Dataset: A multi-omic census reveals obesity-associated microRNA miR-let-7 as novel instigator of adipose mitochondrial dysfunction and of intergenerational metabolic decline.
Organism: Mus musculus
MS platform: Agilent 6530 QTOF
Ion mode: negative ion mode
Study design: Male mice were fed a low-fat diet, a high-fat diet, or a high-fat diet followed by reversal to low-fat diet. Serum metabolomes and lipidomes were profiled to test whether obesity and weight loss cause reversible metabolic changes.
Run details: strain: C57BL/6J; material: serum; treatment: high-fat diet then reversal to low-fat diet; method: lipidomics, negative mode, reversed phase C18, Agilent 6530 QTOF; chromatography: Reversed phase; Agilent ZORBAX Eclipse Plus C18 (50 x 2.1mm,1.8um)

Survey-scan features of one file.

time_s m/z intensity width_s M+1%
705 146.970 1.2e3 12 -
705 704.007 1.2e3 47 53
705 308.001 1.2e3 14 -
705 793.009 1.2e3 22 -
706 867.007 1.9e3 169 -
706 865.020 1.3e3 21 -
706 113.070 2.6e3 10 -
706 529.016 1.7e3 4 -
707 695.013 1.7e3 3 -
707 471.026 1.5e3 4 -
707 212.099 1.3e3 12 -
707 225.024 1.9e3 4 -
707 353.203 1.6e3 12 -
707 179.060 1.6e3 7 -
707 297.082 1.6e3 20 -
707 423.134 1.5e3 4 -
707 383.010 1.3e3 5 -
707 538.022 1.1e3 40 -
708 101.001 2.2e3 9 -
708 523.002 1.6e3 6 -
709 155.027 1.6e3 8 -
709 299.144 1.4e3 5 -
709 340.123 1.4e3 32 -
709 745.014 1.4e3 50 -
709 159.076 2.6e3 16 -
709 160.058 1.1e3 17 -
710 221.001 1.4e3 3 -
710 382.133 1.2e3 6 -
710 374.031 1.1e3 5 -
710 467.301 1.9e3 11 -
710 146.968 1.5e3 10 -
710 197.962 1.3e3 31 -
711 551.209 1.4e3 4 -
711 195.081 1.3e3 6 -
711 203.028 1.7e3 16 -
711 220.999 1.6e3 6 -
711 528.980 1.4e3 4 -
711 155.030 1.4e3 3 -
711 422.992 1.2e3 53 -
712 225.021 2.2e3 7 -
712 581.038 1.9e3 6 -
712 464.138 1.3e3 10 -
712 465.011 1.4e3 12 -
712 529.032 1.3e3 4 -
712 401.137 1.1e3 5 -
713 469.202 2.0e3 9 -
713 225.995 1.7e3 19 -
713 179.056 1.6e3 13 -
713 274.963 1.1e3 29 -
714 629.019 1.4e3 9 -
714 472.004 2.1e3 19 -
714 581.032 1.7e3 51 -
714 138.022 1.1e3 3 -
715 155.001 2.9e3 5 -
715 593.025 1.7e3 6 -
715 663.028 1.5e3 22 -
715 423.128 1.4e3 22 -
715 303.000 1.3e3 38 -
715 102.934 1.1e3 29 -
716 403.113 1.5e3 6 -
716 560.992 1.4e3 20 -
716 520.967 2.1e3 55 -
716 353.206 1.6e3 10 -
716 478.989 1.5e3 49 -
716 421.157 1.3e3 7 -
716 174.003 1.3e3 8 -
717 538.027 1.2e3 15 -
717 113.070 2.5e3 6 -
717 551.217 1.7e3 11 -
718 553.031 1.8e3 79 -
718 271.085 1.2e3 5 -
718 171.096 1.1e3 6 -
718 915.011 1.4e3 84 -
718 203.102 1.3e3 35 -
718 827.005 1.3e3 4 -
719 663.027 1.5e3 7 -
719 732.993 1.4e3 49 -
719 745.014 1.4e3 8 -
719 238.996 1.3e3 12 -
719 297.083 1.5e3 35 -
719 464.139 1.3e3 4 -
719 150.998 1.2e3 21 -
719 382.130 1.2e3 10 -
719 182.989 1.2e3 33 -
719 1012.982 1.1e3 30 -
720 529.012 1.7e3 9 -
720 203.031 1.6e3 10 -
720 174.002 1.6e3 34 -
720 308.000 1.6e3 9 -
720 220.998 1.5e3 4 -
720 693.012 1.3e3 4 -
720 611.008 1.5e3 18 -
720 202.033 1.2e3 8 -
721 240.977 2.2e3 16 -
721 522.998 1.7e3 14 -
721 195.082 1.2e3 9 -
721 217.121 2.3e3 17 -
721 100.998 2.3e3 24 -
721 198.978 1.8e3 4 -
721 769.003 1.3e3 48 -
